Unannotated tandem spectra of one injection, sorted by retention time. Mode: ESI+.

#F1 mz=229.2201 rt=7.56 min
97.9711 62
101.0604 73
103.0733 78
104.0758 58
109.1015 55
117.0904 94
125.0965 55
131.1143 74
131.9301 56
137.1332 68
139.1121 60
145.1218 60
155.0515 55
159.1406 56
168.0955 79
191.1710 62
209.1885 100
227.1766 56

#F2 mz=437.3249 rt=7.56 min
121.1012 11
122.0988 11
177.1609 10
191.1462 12
195.0847 12
200.1045 11
279.2368 16
308.1583 41
309.1679 20
310.1754 100
311.1736 21
317.1794 32
318.1856 18
323.1904 12
378.2293 11
407.3186 11
434.3232 12
435.2832 16

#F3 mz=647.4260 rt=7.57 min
153.1245 30
279.2004 34
317.1796 49
322.2751 40
323.2021 37
347.1930 41
372.1660 31
403.2077 30
423.1512 30
459.2980 50
521.2685 28
559.2994 28
594.8477 28
613.3824 29
644.3828 30
644.6075 28
645.3836 100
645.5528 41

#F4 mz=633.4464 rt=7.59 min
165.1206 37
266.1698 39
273.1771 41
278.0640 38
279.1935 42
280.1924 63
282.2189 51
348.2573 38
350.1989 40
367.3315 41
377.2268 89
378.2324 56
392.1857 37
461.2776 69
531.4142 38
630.3942 54
631.2662 100
631.3997 60

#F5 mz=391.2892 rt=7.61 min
132.0877 36
158.0871 35
195.0650 32
219.1725 34
255.1358 36
258.9906 37
267.1625 68
269.1554 33
275.1871 43
279.1850 35
283.1714 33
285.1726 79
289.1643 33
292.2626 33
323.1955 100
323.3259 33
333.1525 49
388.3174 51

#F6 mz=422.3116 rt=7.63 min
119.0822 14
144.1427 14
159.0697 17
167.0751 18
183.1094 15
189.1591 26
191.1296 15
203.1132 14
230.2133 14
283.2051 18
308.8336 15
311.8876 17
332.1350 16
335.1857 21
383.3596 16
419.2411 25
419.2729 37
420.3070 100

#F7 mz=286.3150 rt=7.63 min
97.0983 51
116.1060 69
148.8423 47
149.1363 55
197.0521 57
209.0761 46
209.1193 46
227.1854 51
238.0335 70
244.1367 48
248.1868 59
267.1577 100
268.1974 61
284.2966 59

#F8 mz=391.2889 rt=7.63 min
95.0461 37
171.1176 36
179.1026 37
200.1655 38
217.1032 34
267.1624 100
269.1719 38
278.1369 30
285.1609 34
289.2119 42
296.2881 38
303.1807 42
310.2378 37
313.1824 30
323.1981 62
347.2366 34
370.3051 34
389.1700 40

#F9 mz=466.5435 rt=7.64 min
155.1060 84
177.1157 64
197.9948 68
210.9943 86
211.0986 86
225.0575 73
246.2216 66
285.1309 75
300.1893 95
303.1934 73
323.1896 82
402.9238 66
406.0540 68
429.1289 70
448.2787 70
463.2688 87
463.7773 100
464.2888 70

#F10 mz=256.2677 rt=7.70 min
97.0924 43
109.1055 56
114.0946 62
126.1001 53
133.0985 44
137.0912 49
165.8963 60
167.1471 88
172.1684 52
186.1844 47
189.1581 93
195.1346 58
196.1367 46
207.1712 44
222.1172 57
239.1494 100
250.7298 43
254.1609 50

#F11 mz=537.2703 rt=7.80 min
109.0621 64
125.0944 71
145.0979 62
163.1090 62
183.0962 72
183.1193 77
185.1541 75
226.9469 81
256.1100 68
274.1915 72
284.2951 64
307.2028 61
479.4295 83
501.2799 100
504.2784 65
506.3051 64
509.3326 80
535.3282 65

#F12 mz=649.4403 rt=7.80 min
133.0665 45
161.0566 45
236.1736 48
264.1057 48
305.2083 45
307.1889 39
307.2202 36
308.2048 36
323.1978 38
335.1461 47
340.2408 37
361.2435 37
461.2767 43
535.2803 40
603.3821 82
632.5725 44
647.1472 39
647.4166 100

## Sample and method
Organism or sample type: Cyanobacteria
Instrument: maXis
Preparation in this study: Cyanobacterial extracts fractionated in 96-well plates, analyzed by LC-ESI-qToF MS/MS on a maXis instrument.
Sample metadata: method: LC-ESI-qToF MS/MS, maXis
Project: Cyanobacteria
MassIVE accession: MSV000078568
